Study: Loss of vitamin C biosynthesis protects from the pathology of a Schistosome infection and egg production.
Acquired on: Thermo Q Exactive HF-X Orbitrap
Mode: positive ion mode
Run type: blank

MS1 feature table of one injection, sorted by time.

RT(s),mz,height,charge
508,260.906,4.3e4,-
509,205.081,2.4e5,-
509,285.118,1.8e5,-
509,303.176,9.6e4,-
509,375.008,9.0e4,-
509,195.122,9.0e4,-
509,372.103,8.1e4,-
509,369.000,8.0e4,-
509,259.092,7.0e4,-
509,190.107,6.5e4,-
509,234.144,6.3e4,-
509,391.282,5.1e4,-
509,365.206,4.8e4,-
509,180.086,4.0e4,-
510,331.044,1.0e6,1
510,241.031,6.5e5,1
510,124.087,2.8e5,-
510,372.070,2.8e5,-
510,263.012,9.1e4,-
510,261.155,5.3e4,-
510,297.081,4.9e4,-
510,315.079,4.8e4,-
510,153.102,4.8e4,-
510,105.070,4.5e4,-
510,257.149,4.3e4,-
510,161.092,4.3e4,-
510,194.081,4.2e4,-
510,518.315,4.1e4,-
511,353.026,2.8e5,-
511,543.131,6.9e4,-
511,275.170,6.4e4,-
511,382.043,6.4e4,-
511,376.170,6.0e4,-
511,390.981,5.2e4,-
511,375.936,4.9e4,-
511,300.968,3.6e4,-
512,144.927,3.0e5,-
512,404.175,4.5e4,-
512,153.091,4.2e4,-
513,315.066,4.4e4,-
